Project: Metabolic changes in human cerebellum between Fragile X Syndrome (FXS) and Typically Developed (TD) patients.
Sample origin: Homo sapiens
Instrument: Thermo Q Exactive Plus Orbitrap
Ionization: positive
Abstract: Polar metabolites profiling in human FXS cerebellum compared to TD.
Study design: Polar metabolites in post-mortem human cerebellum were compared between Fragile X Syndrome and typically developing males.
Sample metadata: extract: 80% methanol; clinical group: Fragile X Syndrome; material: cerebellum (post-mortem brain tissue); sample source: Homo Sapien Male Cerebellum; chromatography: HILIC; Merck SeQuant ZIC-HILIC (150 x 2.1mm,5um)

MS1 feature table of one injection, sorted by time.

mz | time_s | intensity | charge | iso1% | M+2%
610.576 | 11 | 2.4e4 | - | - | -
159.169 | 11 | 2.2e4 | - | - | -
353.120 | 11 | 2.1e4 | - | - | -
179.997 | 11 | 1.8e4 | - | - | -
216.123 | 12 | 1.8e4 | - | - | -
288.290 | 13 | 1.9e4 | - | - | -
89.079 | 16 | 2.2e5 | - | - | -
124.076 | 16 | 2.1e4 | - | - | -
152.071 | 16 | 1.7e4 | - | - | -
378.358 | 16 | 1.6e4 | - | - | -
242.284 | 18 | 2.1e4 | - | - | -
532.410 | 18 | 2.0e4 | - | - | -
369.384 | 18 | 1.8e4 | - | - | -
382.041 | 19 | 7.9e4 | - | - | -
272.138 | 19 | 2.5e4 | - | - | -
522.597 | 19 | 2.2e4 | - | - | -
639.611 | 19 | 2.0e4 | - | - | -
164.107 | 19 | 1.8e4 | - | - | -
836.769 | 19 | 1.8e4 | - | - | -
113.104 | 21 | 3.7e4 | - | - | -
227.175 | 21 | 2.2e4 | - | - | -
180.138 | 21 | 2.0e4 | - | - | -
278.211 | 21 | 2.0e4 | - | - | -
341.397 | 21 | 1.9e4 | - | - | -
466.410 | 21 | 1.8e4 | - | - | -
258.170 | 21 | 1.7e4 | - | - | -
90.080 | 21 | 1.5e4 | - | - | -
193.095 | 22 | 2.4e4 | - | - | -
83.050 | 22 | 1.8e4 | - | - | -
162.907 | 22 | 1.5e4 | - | - | -
280.097 | 24 | 2.7e4 | - | - | -
182.009 | 24 | 2.6e4 | - | - | -
290.269 | 24 | 2.4e4 | - | - | -
152.107 | 24 | 1.9e4 | - | - | -
758.220 | 24 | 1.9e4 | - | - | -
200.128 | 24 | 1.9e4 | - | - | -
669.621 | 24 | 1.8e4 | - | - | -
257.127 | 24 | 1.5e4 | - | - | -
132.089 | 25 | 2.2e4 | - | - | -
149.060 | 25 | 2.0e4 | - | - | -
82.066 | 25 | 1.6e4 | - | - | -
169.072 | 27 | 2.1e4 | - | - | -
134.080 | 27 | 2.0e4 | - | - | -
138.066 | 27 | 1.6e4 | - | - | -
165.102 | 28 | 2.6e4 | - | - | -
753.518 | 28 | 2.6e4 | - | - | -
171.110 | 28 | 2.1e4 | - | - | -
194.154 | 28 | 2.1e4 | - | - | -
577.468 | 28 | 2.1e4 | - | - | -
510.436 | 28 | 2.0e4 | - | - | -
371.162 | 28 | 1.8e4 | - | - | -
342.300 | 28 | 1.7e4 | - | - | -
408.368 | 30 | 3.4e4 | - | - | -
180.159 | 30 | 2.2e4 | - | - | -
864.799 | 30 | 1.9e4 | - | - | -
130.164 | 33 | 5.3e4 | - | - | -
256.263 | 33 | 2.5e4 | - | - | -
118.069 | 33 | 2.0e4 | - | - | -
489.359 | 34 | 2.0e4 | - | - | -
128.071 | 34 | 1.6e4 | - | - | -
88.079 | 35 | 4.5e4 | - | - | -
207.018 | 35 | 2.1e4 | - | - | -
82.066 | 35 | 2.0e4 | - | - | -
258.170 | 35 | 2.0e4 | - | - | -
669.621 | 35 | 1.9e4 | - | - | -
242.284 | 35 | 1.9e4 | - | - | -
158.081 | 37 | 2.7e4 | - | - | -
848.768 | 37 | 2.3e4 | - | - | -
212.118 | 37 | 2.1e4 | - | - | -
166.123 | 37 | 1.8e4 | - | - | -
234.185 | 38 | 2.8e4 | - | - | -
223.119 | 38 | 2.5e4 | - | - | -
544.457 | 38 | 2.1e4 | - | - | -
203.184 | 38 | 1.8e4 | - | - | -
136.087 | 40 | 3.0e4 | - | - | -
422.384 | 40 | 2.5e4 | - | - | -
193.122 | 40 | 2.2e4 | - | - | -
105.074 | 40 | 2.0e4 | - | - | -
159.157 | 40 | 1.9e4 | - | - | -
134.081 | 40 | 1.8e4 | - | - | -
183.102 | 40 | 1.6e4 | - | - | -
166.086 | 41 | 2.1e4 | - | - | -
100.051 | 41 | 2.1e4 | - | - | -
198.185 | 41 | 2.1e4 | - | - | -
129.066 | 41 | 1.9e4 | - | - | -
130.154 | 43 | 5.5e4 | - | - | -
233.915 | 43 | 3.1e4 | - | - | -
131.165 | 43 | 2.6e4 | - | - | -
822.752 | 43 | 2.5e4 | - | - | -
187.108 | 43 | 2.3e4 | - | - | -
319.054 | 43 | 2.3e4 | - | - | -
533.387 | 43 | 2.2e4 | - | - | -
121.040 | 43 | 1.7e4 | - | - | -
120.066 | 44 | 2.5e4 | - | - | -
87.056 | 44 | 2.2e4 | - | - | -
114.055 | 44 | 2.2e4 | - | - | -
225.123 | 44 | 2.0e4 | - | - | -
163.123 | 44 | 1.7e4 | - | - | -
212.109 | 44 | 1.6e4 | - | - | -
188.092 | 46 | 2.1e4 | - | - | -
162.907 | 47 | 2.4e4 | - | - | -
430.281 | 47 | 2.0e4 | - | - | -
155.107 | 47 | 2.0e4 | - | - | -
372.346 | 47 | 1.9e4 | - | - | -
369.384 | 47 | 1.4e4 | - | - | -
266.013 | 47 | 1.4e4 | - | - | -
131.156 | 49 | 2.9e4 | - | - | -
240.142 | 49 | 2.4e4 | - | - | -
684.202 | 49 | 2.1e4 | - | - | -
168.123 | 49 | 1.8e4 | - | - | -
112.089 | 49 | 1.5e4 | - | - | -
278.211 | 49 | 1.5e4 | - | - | -
98.097 | 50 | 2.0e5 | - | - | -
149.060 | 50 | 3.1e4 | - | - | -
243.185 | 50 | 2.8e4 | - | - | -
448.363 | 50 | 2.4e4 | - | - | -
211.169 | 50 | 2.4e4 | - | - | -
181.060 | 50 | 2.2e4 | - | - | -
134.081 | 50 | 2.0e4 | - | - | -
242.284 | 50 | 2.0e4 | - | - | -
138.066 | 50 | 1.9e4 | - | - | -
219.185 | 50 | 1.7e4 | - | - | -
909.864 | 52 | 2.4e4 | - | - | -
128.071 | 53 | 2.8e4 | - | - | -
230.175 | 53 | 2.5e4 | - | - | -
853.803 | 53 | 2.2e4 | - | - | -
216.123 | 53 | 1.5e4 | - | - | -
225.134 | 54 | 2.1e4 | - | - | -
242.175 | 54 | 2.1e4 | - | - | -
174.112 | 54 | 1.9e4 | - | - | -
107.049 | 54 | 1.8e4 | - | - | -
210.113 | 54 | 1.6e4 | - | - | -
600.467 | 54 | 1.5e4 | - | - | -
639.611 | 56 | 2.3e4 | - | - | -
133.064 | 56 | 2.0e4 | - | - | -
97.040 | 56 | 1.9e4 | - | - | -
208.133 | 56 | 1.9e4 | - | - | -
132.089 | 56 | 1.9e4 | - | - | -
936.893 | 56 | 1.8e4 | - | - | -
180.138 | 56 | 1.7e4 | - | - | -
154.098 | 56 | 1.6e4 | - | - | -
291.253 | 56 | 1.4e4 | - | - | -
88.073 | 57 | 4.3e4 | - | - | -
297.242 | 57 | 2.6e4 | - | - | -
372.257 | 57 | 2.1e4 | - | - | -
100.051 | 57 | 2.1e4 | - | - | -
154.123 | 57 | 1.7e4 | - | - | -
811.756 | 57 | 1.7e4 | - | - | -
290.269 | 59 | 2.6e4 | - | - | -
184.170 | 59 | 2.0e4 | - | - | -
202.144 | 59 | 1.9e4 | - | - | -
207.017 | 59 | 1.7e4 | - | - | -
160.097 | 60 | 2.8e4 | - | - | -
296.045 | 60 | 2.2e4 | - | - | -
195.088 | 60 | 2.0e4 | - | - | -
98.097 | 62 | 1.8e5 | - | - | -
117.066 | 62 | 2.7e4 | - | - | -
121.040 | 62 | 2.1e4 | - | - | -
401.247 | 62 | 2.1e4 | - | - | -
544.457 | 62 | 2.1e4 | - | - | -
200.013 | 62 | 1.8e4 | - | - | -
250.927 | 62 | 1.7e4 | - | - | -
533.387 | 63 | 2.3e4 | - | - | -
231.134 | 63 | 2.1e4 | - | - | -
371.162 | 63 | 2.1e4 | - | - | -
103.087 | 63 | 2.1e4 | - | - | -
206.025 | 63 | 2.0e4 | - | - | -
532.410 | 63 | 1.8e4 | - | - | -
75.100 | 65 | 2.3e5 | - | - | -
105.111 | 65 | 2.1e4 | - | - | -
466.410 | 65 | 1.9e4 | - | - | -
878.814 | 65 | 1.8e4 | - | - | -
88.095 | 66 | 2.4e4 | - | - | -
223.119 | 66 | 2.0e4 | - | - | -
131.997 | 68 | 2.9e4 | - | - | -
372.346 | 68 | 2.1e4 | - | - | -
84.045 | 68 | 1.8e4 | - | - | -
444.332 | 69 | 2.4e4 | - | - | -
156.102 | 69 | 2.1e4 | - | - | -
302.196 | 69 | 2.0e4 | - | - | -
214.253 | 69 | 1.4e4 | - | - | -
112.018 | 71 | 2.9e4 | - | - | -
353.120 | 71 | 1.9e4 | - | - | -
369.384 | 71 | 1.8e4 | - | - | -
122.071 | 72 | 2.9e4 | - | - | -
212.165 | 72 | 2.8e4 | - | - | -
433.254 | 72 | 2.4e4 | - | - | -
117.960 | 72 | 2.2e4 | - | - | -
82.066 | 72 | 2.1e4 | - | - | -
154.123 | 72 | 2.0e4 | - | - | -
577.468 | 72 | 1.8e4 | - | - | -
107.049 | 72 | 1.7e4 | - | - | -
74.095 | 75 | 3.7e4 | - | - | -
199.011 | 75 | 1.9e4 | - | - | -
113.103 | 76 | 3.8e4 | - | - | -
256.175 | 76 | 2.2e4 | - | - | -
156.077 | 76 | 2.1e4 | - | - | -
163.123 | 76 | 2.0e4 | - | - | -
87.045 | 76 | 1.8e4 | - | - | -
180.138 | 76 | 1.8e4 | - | - | -
